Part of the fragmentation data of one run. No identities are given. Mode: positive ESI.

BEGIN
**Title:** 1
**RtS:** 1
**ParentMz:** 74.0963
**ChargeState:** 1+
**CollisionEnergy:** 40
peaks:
74.0599 = 17 / 74.0963 = 1000
END

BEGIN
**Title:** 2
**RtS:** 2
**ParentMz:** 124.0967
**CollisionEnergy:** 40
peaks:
60.0755 = 96 / 83.0602 = 1000 / 107.0602 = 270
END

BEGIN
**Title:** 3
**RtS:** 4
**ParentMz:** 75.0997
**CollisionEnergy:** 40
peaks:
57.0337 = 13 / 58.0285 = 10 / 75.0996 = 1000
END

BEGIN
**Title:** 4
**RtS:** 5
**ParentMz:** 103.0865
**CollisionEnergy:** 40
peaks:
52.3014 = 723 / 54.9447 = 827 / 76.2198 = 802 / 79.5772 = 770 / 82.3254 = 1000
END

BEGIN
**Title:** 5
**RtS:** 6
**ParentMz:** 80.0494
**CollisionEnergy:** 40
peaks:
69.1911 = 10 / 80.0493 = 1000
END

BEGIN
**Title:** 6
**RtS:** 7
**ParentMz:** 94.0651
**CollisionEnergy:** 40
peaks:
51.3113 = 10 / 61.8463 = 12 / 94.0650 = 1000
END

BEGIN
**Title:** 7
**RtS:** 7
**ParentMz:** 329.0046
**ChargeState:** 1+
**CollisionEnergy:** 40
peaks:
72.0173 = 44 / 98.9841 = 1000 / 174.9923 = 84 / 176.9903 = 52 / 232.7419 = 49
251.1033 = 41
END

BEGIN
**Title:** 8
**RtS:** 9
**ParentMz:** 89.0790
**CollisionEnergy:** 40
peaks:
71.0684 = 93 / 72.0443 = 648 / 72.0807 = 108 / 79.8755 = 58 / 89.0788 = 1000
END

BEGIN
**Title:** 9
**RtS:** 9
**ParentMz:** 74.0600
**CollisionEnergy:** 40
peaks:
74.0600 = 19 / 74.0963 = 1000
END

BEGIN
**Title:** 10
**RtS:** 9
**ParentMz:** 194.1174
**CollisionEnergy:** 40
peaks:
56.0496 = 27 / 59.0492 = 45 / 70.0652 = 24 / 71.0729 = 153 / 72.0807 = 1000
84.0806 = 33 / 123.0109 = 452 / 147.0805 = 72 / 194.1178 = 54
END

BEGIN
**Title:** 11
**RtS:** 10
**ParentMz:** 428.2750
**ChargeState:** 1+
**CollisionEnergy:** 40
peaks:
68.8923 = 732 / 73.0467 = 904 / 167.9781 = 750 / 193.1332 = 1000 / 319.2394 = 738
END

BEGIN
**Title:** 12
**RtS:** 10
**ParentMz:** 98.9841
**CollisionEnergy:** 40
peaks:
56.0497 = 41 / 58.0653 = 66 / 81.9887 = 33 / 82.0290 = 40 / 82.0652 = 48
98.9840 = 1000
END

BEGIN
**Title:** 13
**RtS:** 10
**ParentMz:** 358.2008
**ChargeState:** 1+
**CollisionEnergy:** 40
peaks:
91.0575 = 699 / 171.0915 = 579 / 171.8795 = 604 / 232.8531 = 867 / 313.1759 = 1000
END

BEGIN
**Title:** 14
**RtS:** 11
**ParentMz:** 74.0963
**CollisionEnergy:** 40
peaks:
74.0600 = 21 / 74.0963 = 1000
END

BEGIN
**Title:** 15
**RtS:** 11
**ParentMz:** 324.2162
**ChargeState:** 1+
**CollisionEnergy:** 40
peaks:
80.7383 = 356 / 116.3712 = 406 / 117.8492 = 368 / 133.4430 = 399 / 147.8023 = 405
231.1987 = 1000
END

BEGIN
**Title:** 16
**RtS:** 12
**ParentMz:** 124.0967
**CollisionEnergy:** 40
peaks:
60.0719 = 126 / 83.0602 = 1000 / 107.0604 = 238 / 118.0875 = 109
END

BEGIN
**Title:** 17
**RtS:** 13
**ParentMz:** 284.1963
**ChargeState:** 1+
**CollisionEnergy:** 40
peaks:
89.9655 = 197 / 193.1334 = 405 / 227.8746 = 1000 / 239.1376 = 953
END

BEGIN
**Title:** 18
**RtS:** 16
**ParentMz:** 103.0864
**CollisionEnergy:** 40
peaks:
51.7905 = 805 / 64.4280 = 730 / 71.1453 = 868 / 78.9380 = 1000 / 90.1821 = 885
END

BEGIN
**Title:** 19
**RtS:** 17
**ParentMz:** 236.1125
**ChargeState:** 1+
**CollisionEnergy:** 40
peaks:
159.0651 = 1000
END

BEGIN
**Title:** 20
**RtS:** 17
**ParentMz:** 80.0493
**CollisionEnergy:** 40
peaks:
80.0246 = 16 / 80.0493 = 1000
END

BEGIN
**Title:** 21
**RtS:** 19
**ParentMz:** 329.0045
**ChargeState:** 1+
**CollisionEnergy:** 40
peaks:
98.9840 = 1000 / 174.9918 = 117 / 176.9885 = 48 / 326.0077 = 32
END

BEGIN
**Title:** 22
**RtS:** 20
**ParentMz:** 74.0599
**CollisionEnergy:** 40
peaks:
74.0598 = 20 / 74.0962 = 1000
END

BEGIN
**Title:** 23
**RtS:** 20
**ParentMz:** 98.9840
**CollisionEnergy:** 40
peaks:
71.0492 = 51 / 82.0287 = 47 / 82.0646 = 47 / 98.9840 = 1000
END

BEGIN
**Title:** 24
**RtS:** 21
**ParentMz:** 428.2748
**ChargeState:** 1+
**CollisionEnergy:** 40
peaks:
140.8497 = 198 / 226.8074 = 1000 / 226.8361 = 678 / 304.3045 = 359
END

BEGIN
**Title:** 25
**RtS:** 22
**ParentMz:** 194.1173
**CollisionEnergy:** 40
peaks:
56.0496 = 23 / 59.0491 = 34 / 70.0650 = 36 / 71.0729 = 154 / 72.0806 = 1000
84.0806 = 27 / 123.0108 = 470 / 147.0802 = 76
END

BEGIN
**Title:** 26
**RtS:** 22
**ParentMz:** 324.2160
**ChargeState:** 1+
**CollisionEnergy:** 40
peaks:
62.3402 = 939 / 78.1082 = 974 / 114.3281 = 838 / 130.0868 = 1000
END

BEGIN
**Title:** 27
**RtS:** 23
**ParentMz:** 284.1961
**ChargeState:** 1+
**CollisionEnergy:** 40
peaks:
193.1327 = 300 / 231.8266 = 202 / 239.1385 = 1000
END

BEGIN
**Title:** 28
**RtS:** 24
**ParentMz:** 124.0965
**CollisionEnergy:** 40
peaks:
83.0601 = 1000 / 107.0604 = 221
END

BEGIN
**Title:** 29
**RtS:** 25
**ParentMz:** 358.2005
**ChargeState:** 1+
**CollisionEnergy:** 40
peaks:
72.2601 = 840 / 263.5506 = 1000
END

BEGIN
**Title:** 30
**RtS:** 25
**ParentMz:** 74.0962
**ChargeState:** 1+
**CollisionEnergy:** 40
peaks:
74.0597 = 27 / 74.0962 = 1000
END

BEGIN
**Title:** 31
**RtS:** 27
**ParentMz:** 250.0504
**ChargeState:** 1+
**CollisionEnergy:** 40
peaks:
129.9612 = 52 / 160.9667 = 395 / 162.0997 = 102 / 250.0507 = 1000
END

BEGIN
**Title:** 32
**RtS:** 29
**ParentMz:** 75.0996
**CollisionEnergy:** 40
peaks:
58.0288 = 15 / 75.0996 = 1000
END

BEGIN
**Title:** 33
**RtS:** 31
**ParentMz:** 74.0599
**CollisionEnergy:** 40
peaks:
74.0599 = 16 / 74.0963 = 1000
END

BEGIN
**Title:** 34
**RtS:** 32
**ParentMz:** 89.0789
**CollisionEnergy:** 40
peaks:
61.0482 = 55 / 72.0443 = 548 / 89.0788 = 1000
END

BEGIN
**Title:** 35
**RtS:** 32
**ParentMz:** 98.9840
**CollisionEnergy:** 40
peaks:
55.0179 = 43 / 58.0652 = 51 / 60.9199 = 31 / 71.0493 = 57 / 71.0605 = 44
82.0652 = 50 / 98.9840 = 1000
END

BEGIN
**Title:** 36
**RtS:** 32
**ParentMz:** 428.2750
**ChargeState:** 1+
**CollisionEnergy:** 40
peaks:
186.7782 = 191 / 226.8113 = 318 / 226.8386 = 1000 / 304.2829 = 623
END

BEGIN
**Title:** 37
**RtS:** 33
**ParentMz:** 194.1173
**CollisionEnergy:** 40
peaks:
56.0495 = 23 / 59.0493 = 48 / 70.0651 = 30 / 71.0729 = 173 / 72.0807 = 1000
84.0806 = 32 / 123.0109 = 491 / 147.0802 = 70 / 194.1171 = 42
END

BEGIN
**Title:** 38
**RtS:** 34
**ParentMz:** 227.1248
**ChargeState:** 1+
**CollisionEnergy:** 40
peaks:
98.0598 = 75 / 109.1012 = 103 / 114.0660 = 1000 / 157.8113 = 71
END

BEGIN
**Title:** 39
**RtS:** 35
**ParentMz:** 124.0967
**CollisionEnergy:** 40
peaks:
60.0762 = 98 / 83.0602 = 1000 / 107.0603 = 264
END

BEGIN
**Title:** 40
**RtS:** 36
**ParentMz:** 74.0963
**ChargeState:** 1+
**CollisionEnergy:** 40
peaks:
74.0600 = 29 / 74.0963 = 1000
END

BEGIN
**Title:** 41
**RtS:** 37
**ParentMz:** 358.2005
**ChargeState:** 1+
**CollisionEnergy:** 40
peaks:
57.2004 = 735 / 67.1718 = 602 / 88.3024 = 706 / 108.7477 = 658 / 181.8986 = 688
185.6871 = 714 / 313.1754 = 1000
END

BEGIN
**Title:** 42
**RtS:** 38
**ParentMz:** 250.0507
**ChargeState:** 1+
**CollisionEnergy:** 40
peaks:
106.0682 = 38 / 160.9671 = 326 / 162.0998 = 55 / 172.1587 = 33 / 197.8968 = 33
215.9061 = 33 / 227.0201 = 53 / 227.2794 = 186 / 250.0504 = 1000
END

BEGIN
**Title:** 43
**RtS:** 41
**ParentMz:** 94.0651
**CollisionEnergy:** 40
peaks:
94.0650 = 1000
END

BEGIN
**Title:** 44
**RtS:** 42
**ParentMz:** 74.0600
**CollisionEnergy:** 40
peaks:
74.0599 = 16 / 74.0963 = 1000
END

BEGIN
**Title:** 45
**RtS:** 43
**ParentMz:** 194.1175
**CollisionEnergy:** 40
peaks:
56.0495 = 35 / 59.0491 = 44 / 70.0652 = 29 / 71.0729 = 185 / 72.0807 = 1000
84.0805 = 25 / 123.0108 = 503 / 147.0802 = 82 / 194.1172 = 47
END

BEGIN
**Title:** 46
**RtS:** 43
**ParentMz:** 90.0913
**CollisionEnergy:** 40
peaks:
72.0807 = 1000 / 90.0912 = 483
END

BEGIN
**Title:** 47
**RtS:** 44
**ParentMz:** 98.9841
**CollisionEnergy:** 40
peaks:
98.9840 = 1000 / 99.0552 = 650 / 99.0805 = 47 / 99.0917 = 353 / 99.0986 = 63
END

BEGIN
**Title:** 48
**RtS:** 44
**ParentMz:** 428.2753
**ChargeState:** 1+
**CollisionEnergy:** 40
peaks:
84.9710 = 381 / 157.8114 = 378 / 220.9705 = 340 / 230.8629 = 1000 / 304.2971 = 436
END

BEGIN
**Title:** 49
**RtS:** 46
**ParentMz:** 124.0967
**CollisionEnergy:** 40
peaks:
83.0602 = 1000 / 107.0602 = 217
END

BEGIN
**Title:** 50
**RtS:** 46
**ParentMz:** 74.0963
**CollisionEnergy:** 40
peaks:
74.0598 = 29 / 74.0963 = 1000
END

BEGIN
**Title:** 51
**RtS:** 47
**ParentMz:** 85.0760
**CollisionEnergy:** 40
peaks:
71.3410 = 281 / 85.0760 = 1000
END

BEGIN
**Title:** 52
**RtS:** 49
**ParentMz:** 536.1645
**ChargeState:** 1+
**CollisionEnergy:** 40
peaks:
62.9207 = 59 / 73.0467 = 329 / 76.8792 = 58 / 91.0573 = 235 / 149.0447 = 241
167.0551 = 422 / 223.0632 = 57 / 225.0435 = 105 / 239.0942 = 107 / 266.9998 = 153
281.0502 = 160 / 283.0292 = 130 / 299.0615 = 1000 / 344.9765 = 145 / 359.0294 = 84
415.0375 = 128 / 485.5728 = 63 / 503.1072 = 99
END

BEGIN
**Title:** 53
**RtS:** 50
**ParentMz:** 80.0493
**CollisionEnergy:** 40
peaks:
54.9457 = 11 / 80.0493 = 1000
END

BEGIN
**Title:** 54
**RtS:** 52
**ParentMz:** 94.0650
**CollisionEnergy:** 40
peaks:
50.9939 = 14 / 55.9300 = 14 / 94.0649 = 1000
END

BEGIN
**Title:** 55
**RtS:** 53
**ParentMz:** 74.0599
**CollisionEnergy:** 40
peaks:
74.0599 = 32 / 74.0963 = 1000
END

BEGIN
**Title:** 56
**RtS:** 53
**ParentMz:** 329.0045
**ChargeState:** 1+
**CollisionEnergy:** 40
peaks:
98.9840 = 1000 / 165.9420 = 26 / 168.8016 = 28 / 174.9917 = 139 / 176.9887 = 44
220.8329 = 24 / 232.8689 = 33 / 251.0006 = 39
END

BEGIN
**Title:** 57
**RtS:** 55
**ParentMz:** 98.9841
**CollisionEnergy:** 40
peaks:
55.0183 = 34 / 71.0491 = 43 / 72.0806 = 63 / 82.0287 = 54 / 82.0650 = 56
98.9841 = 1000
END

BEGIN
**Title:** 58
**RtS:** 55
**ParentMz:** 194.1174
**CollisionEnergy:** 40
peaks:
56.0496 = 28 / 59.0491 = 36 / 70.0650 = 43 / 71.0728 = 159 / 72.0806 = 1000
84.0807 = 24 / 123.0108 = 450 / 135.0434 = 22 / 147.0805 = 76 / 194.1172 = 50
END

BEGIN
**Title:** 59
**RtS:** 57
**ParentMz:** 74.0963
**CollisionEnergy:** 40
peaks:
74.0599 = 31 / 74.0963 = 1000
END

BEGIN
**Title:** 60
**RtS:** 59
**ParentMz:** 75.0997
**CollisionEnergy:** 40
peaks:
52.0916 = 12 / 58.0287 = 14 / 75.0996 = 1000
END

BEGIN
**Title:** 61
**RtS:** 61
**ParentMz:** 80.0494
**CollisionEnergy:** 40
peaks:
53.0387 = 17 / 80.0494 = 1000
END

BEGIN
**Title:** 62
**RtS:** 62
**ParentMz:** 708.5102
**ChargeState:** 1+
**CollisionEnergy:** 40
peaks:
100.0726 = 253 / 112.0245 = 256 / 274.2902 = 276 / 327.0776 = 947 / 359.2501 = 288
383.1386 = 413 / 439.2018 = 789 / 489.3170 = 277 / 495.2633 = 1000 / 607.3849 = 751
663.4520 = 955
END

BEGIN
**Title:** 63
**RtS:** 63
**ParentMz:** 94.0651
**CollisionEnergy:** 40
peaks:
57.0910 = 13 / 57.6964 = 15 / 89.3884 = 14 / 94.0651 = 1000
END

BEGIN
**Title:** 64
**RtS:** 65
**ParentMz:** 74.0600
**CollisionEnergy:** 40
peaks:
74.0600 = 29 / 74.0963 = 1000
END

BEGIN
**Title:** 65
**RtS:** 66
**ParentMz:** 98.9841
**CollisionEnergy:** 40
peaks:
71.0493 = 46 / 72.0810 = 39 / 74.8774 = 42 / 79.0538 = 36 / 81.0699 = 39
82.0285 = 40 / 98.9840 = 1000
END

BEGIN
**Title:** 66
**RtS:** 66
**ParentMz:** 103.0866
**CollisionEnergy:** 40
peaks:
59.0605 = 1000 / 75.8904 = 924 / 81.0776 = 854 / 96.1339 = 823
END

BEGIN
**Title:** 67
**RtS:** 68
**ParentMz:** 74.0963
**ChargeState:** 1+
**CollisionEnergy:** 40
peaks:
74.0600 = 28 / 74.0963 = 1000
END

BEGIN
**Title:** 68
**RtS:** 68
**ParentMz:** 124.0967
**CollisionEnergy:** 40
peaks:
60.0754 = 84 / 83.0603 = 1000 / 107.0603 = 208
END

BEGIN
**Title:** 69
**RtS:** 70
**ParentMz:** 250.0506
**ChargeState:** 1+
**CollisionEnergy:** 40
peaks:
160.9669 = 327 / 161.0967 = 42 / 162.0986 = 48 / 229.0011 = 49 / 233.7299 = 45
250.0510 = 1000
END

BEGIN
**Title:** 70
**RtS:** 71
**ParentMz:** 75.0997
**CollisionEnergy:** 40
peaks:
58.0289 = 19 / 75.0996 = 1000
END

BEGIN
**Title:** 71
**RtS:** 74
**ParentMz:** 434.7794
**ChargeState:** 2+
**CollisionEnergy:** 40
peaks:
81.0698 = 283 / 84.0808 = 379 / 102.0913 = 726 / 123.1170 = 268 / 137.9748 = 65
145.0497 = 260 / 202.1072 = 606 / 227.5781 = 180 / 227.6051 = 118 / 267.0410 = 155
284.1862 = 91 / 304.2763 = 127 / 312.5248 = 59 / 323.1022 = 62 / 334.7267 = 98
379.1672 = 180 / 419.0067 = 124 / 434.7802 = 1000
END

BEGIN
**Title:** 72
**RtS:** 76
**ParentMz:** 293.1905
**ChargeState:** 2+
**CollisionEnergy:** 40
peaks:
58.0652 = 78 / 62.0600 = 68 / 81.0697 = 214 / 84.0807 = 121 / 85.0647 = 50
99.0439 = 68 / 101.0230 = 56 / 102.0913 = 796 / 123.1166 = 423 / 128.1072 = 62
143.0940 = 103 / 145.0492 = 398 / 193.1386 = 609 / 202.1073 = 669 / 230.3647 = 100
293.1900 = 1000 / 302.1952 = 97 / 402.2097 = 52
END

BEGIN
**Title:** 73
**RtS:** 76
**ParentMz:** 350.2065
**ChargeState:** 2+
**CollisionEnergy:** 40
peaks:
80.6191 = 195 / 81.0697 = 399 / 84.0805 = 354 / 99.0436 = 201 / 102.0909 = 164
123.1166 = 518 / 143.0939 = 389 / 145.0491 = 606 / 159.0651 = 264 / 180.5652 = 150
202.1072 = 1000 / 216.1230 = 364 / 227.7342 = 558 / 243.1469 = 547 / 250.1540 = 509
304.2686 = 195 / 304.3027 = 326 / 350.2070 = 603
END

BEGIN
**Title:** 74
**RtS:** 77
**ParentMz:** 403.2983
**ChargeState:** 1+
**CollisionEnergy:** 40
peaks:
81.0699 = 1000 / 142.1713 = 675 / 163.0057 = 844 / 169.1953 = 815
END

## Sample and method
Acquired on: Thermo Q Exactive HF-X Orbitrap
Run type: pooled QC
Method: data-dependent MS/MS, positive mode
Sample: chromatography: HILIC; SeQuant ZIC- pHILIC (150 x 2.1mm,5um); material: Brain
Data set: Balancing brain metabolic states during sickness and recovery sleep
